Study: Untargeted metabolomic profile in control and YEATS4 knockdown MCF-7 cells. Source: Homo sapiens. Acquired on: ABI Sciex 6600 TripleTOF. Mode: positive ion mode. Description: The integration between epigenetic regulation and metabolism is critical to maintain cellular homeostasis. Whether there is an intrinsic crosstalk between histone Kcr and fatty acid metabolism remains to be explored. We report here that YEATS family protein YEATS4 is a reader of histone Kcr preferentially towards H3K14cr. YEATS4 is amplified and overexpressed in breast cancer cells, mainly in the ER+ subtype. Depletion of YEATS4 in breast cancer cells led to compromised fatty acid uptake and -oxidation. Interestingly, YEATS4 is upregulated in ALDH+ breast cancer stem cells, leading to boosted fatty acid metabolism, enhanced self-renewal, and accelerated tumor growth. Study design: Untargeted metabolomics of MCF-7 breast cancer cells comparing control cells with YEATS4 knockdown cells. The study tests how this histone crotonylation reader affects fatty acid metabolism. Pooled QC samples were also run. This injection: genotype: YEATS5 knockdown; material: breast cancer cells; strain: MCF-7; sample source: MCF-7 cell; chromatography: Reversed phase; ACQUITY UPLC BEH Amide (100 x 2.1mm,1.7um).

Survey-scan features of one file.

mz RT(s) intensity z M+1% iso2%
648.451 143 2.6e3 1 36 -
212.172 143 2.3e3 - - -
184.070 143 1.4e3 - - -
722.562 143 2.8e3 - - -
833.690 143 2.5e3 1 51 -
202.224 143 1.7e3 - - -
414.374 144 8.3e3 1 29 5
529.380 144 8.2e3 - - -
145.080 144 7.2e3 - - -
452.239 144 3.0e3 - - -
284.109 144 2.8e3 - - -
474.223 144 2.0e3 - - -
138.059 144 1.5e3 - - -
805.655 144 1.5e3 1 61 -
493.312 145 4.0e3 1 30 -
424.359 145 4.0e3 1 29 -
193.114 145 3.5e3 1 12 -
511.324 145 3.4e3 - - -
533.307 145 3.3e3 1 28 -
412.359 145 3.1e3 1 25 -
339.303 145 2.8e3 1 23 -
475.301 145 2.3e3 - - -
415.376 145 2.0e3 1 22 -
239.097 145 1.9e3 1 20 -
510.472 145 1.6e3 1 33 -
343.308 146 5.6e3 1 17 -
301.153 146 1.9e3 - - -
240.242 146 1.8e3 - - -
98.978 147 6.7e3 - - -
504.426 147 1.6e3 - - -
71.953 147 1.4e3 - - -
263.094 147 1.0e4 1 17 -
170.098 147 7.0e3 - - -
502.411 147 5.6e3 - - -
462.388 147 5.0e3 - - -
501.347 147 2.1e3 - - -
218.218 147 1.8e3 - - -
166.078 148 7.8e3 - - -
386.057 148 6.9e3 1 14 -
521.118 148 2.4e3 - - -
550.375 148 1.7e3 - - -
386.341 149 6.8e3 1 25 -
110.075 149 4.1e3 - - -
309.138 149 3.1e3 - - -
472.363 149 2.2e3 - - -
109.054 149 1.4e4 - - -
454.405 149 7.0e3 1 35 -
94.042 149 3.6e3 - - -
192.108 149 2.7e3 - - -
536.428 149 2.3e3 1 44 -
92.027 149 2.2e3 - - -
282.082 149 2.2e3 - - -
132.048 149 1.6e3 - - -
182.197 149 1.5e3 - - -
135.656 150 8.2e3 - - -
452.391 150 2.2e3 - - -
678.591 150 2.1e3 - - -
799.549 150 1.8e3 - - -
440.390 150 1.7e3 - - -
158.049 151 7.5e3 - - -
140.006 151 2.5e3 - - -
524.356 151 1.9e3 - - -
428.389 151 1.2e4 1 31 -
271.126 151 4.9e3 - - -
394.322 151 2.3e3 - - -
699.576 151 2.2e3 1 55 -
729.622 151 2.1e3 - - -
406.971 151 2.0e3 - - -
345.149 151 1.9e3 - - -
783.551 151 1.7e3 - - -
798.544 151 1.4e3 - - -
392.309 152 5.7e3 - - -
138.073 152 5.3e3 - - -
472.315 152 3.4e3 - - -
519.132 152 3.3e3 - - -
740.551 152 2.9e3 - - -
453.363 152 2.8e3 - - -
699.569 152 2.7e3 1 45 -
512.337 152 2.0e3 - - -
459.358 152 1.8e3 - - -
546.355 152 1.7e3 - - -
565.092 152 1.5e3 - - -
753.555 152 1.4e3 - - -
751.594 152 1.4e3 - - -
697.555 152 6.3e3 1 41 -
530.380 152 5.9e3 1 31 -
267.068 152 5.5e3 - - -
741.562 152 5.1e3 1 60 -
430.323 152 4.2e3 - - -
585.075 152 3.9e3 1 26 36
458.360 152 3.1e3 - - -
698.554 152 3.1e3 - - -
528.361 152 2.9e3 - - -
739.549 152 2.7e3 - - -
327.020 152 2.1e3 - - -
502.349 152 1.9e3 - - -
756.579 152 1.5e3 - - -
302.316 152 1.5e3 - - -
140.086 152 1.5e3 - - -
607.060 152 1.4e3 - - -
343.309 153 9.4e3 - - -
414.375 153 7.9e3 1 42 -
370.310 153 6.3e3 - - -
319.014 153 6.0e3 1 13 27
353.200 153 5.3e3 - - -
527.116 153 4.7e3 - - -
563.094 153 4.5e3 - - -
533.132 153 3.6e3 - - -
289.050 153 3.5e3 - - -
297.150 153 3.4e3 - - -
771.192 153 2.3e3 - - -
713.529 153 1.6e3 - - -
506.381 154 1.1e4 1 26 -
422.357 154 1.0e4 1 27 -
689.592 154 9.2e3 1 53 24
432.343 154 5.2e3 1 33 -
833.690 154 4.5e3 1 44 25
424.364 154 3.7e3 - - -
412.360 154 3.6e3 - - -
83.012 154 3.1e3 - - -
238.115 154 3.0e3 - - -
325.029 154 3.0e3 - - -
420.339 154 2.7e3 - - -
376.972 154 2.2e3 - - -
509.109 154 1.7e3 - - -
807.673 154 1.7e3 - - -
210.087 154 1.7e3 - - -
341.001 154 1.5e3 - - -
689.585 154 1.0e4 1 48 22
317.202 154 5.3e3 1 26 -
494.381 154 5.3e3 1 34 -
133.053 154 4.8e3 - - -
328.224 154 3.6e3 - - -
786.636 154 3.1e3 1 44 23
210.192 154 2.7e3 - - -
314.192 154 2.6e3 - - -
678.537 154 2.3e3 1 45 -
623.117 154 2.2e3 - - -
220.116 154 2.2e3 - - -
718.567 154 2.1e3 - - -
687.575 154 1.9e3 1 70 -
404.975 154 1.9e3 - - -
784.617 154 1.8e3 - - -
347.015 154 1.6e3 - - -
70.030 154 1.6e3 - - -
162.071 154 1.5e3 - - -
673.556 155 9.2e3 1 45 -
487.126 155 4.2e3 - - -
366.291 155 3.9e3 1 27 -
632.491 155 2.7e3 - - -
634.506 155 2.4e3 1 43 -
661.555 155 2.3e3 1 39 -
371.051 155 1.7e3 - - -
656.491 155 1.4e3 - - -
265.012 155 1.4e3 - - -
257.123 156 1.1e4 1 15 -
462.390 156 7.3e3 1 35 -
568.363 156 6.9e3 1 40 -
250.998 156 4.1e3 - - -
570.376 156 2.7e3 - - -
654.478 156 2.6e3 1 36 -
406.326 156 2.0e3 1 33 -
630.476 156 1.9e3 - - -
488.110 156 1.4e3 - - -
607.480 156 1.4e3 1 46 -
386.342 156 6.1e3 - - -
266.100 156 4.6e3 - - -
448.372 156 3.0e3 1 29 -
217.114 156 2.9e3 - - -
628.460 156 2.8e3 1 38 -
478.348 156 2.0e3 - - -
647.534 156 1.6e3 1 51 -
460.375 156 1.5e3 - - -
272.111 157 6.8e3 - - -
467.354 158 3.3e3 - - -
196.187 158 1.5e3 - - -
120.022 158 7.2e3 - - -
94.042 158 6.0e3 - - -
344.293 158 5.3e3 1 19 -
626.450 158 3.4e3 1 59 -
317.060 158 1.8e3 - - -
181.015 159 1.1e4 - - -
136.637 159 7.9e3 - - -
626.443 159 6.4e3 1 31 -
456.343 159 3.0e3 - - -
177.006 159 2.1e3 - - -
538.184 159 2.0e3 - - -
274.287 159 1.5e3 - - -
483.066 159 1.5e3 - - -
602.441 159 1.3e3 - - -
227.132 160 9.7e3 - - -
524.388 160 6.5e3 - - -
370.312 160 5.7e3 - - -
86.073 160 5.2e3 - - -
600.425 160 3.9e3 1 51 -
392.309 160 3.8e3 - - -
432.341 160 3.2e3 - - -
489.338 160 2.7e3 - - -
376.274 160 2.2e3 - - -
602.321 160 2.0e3 - - -
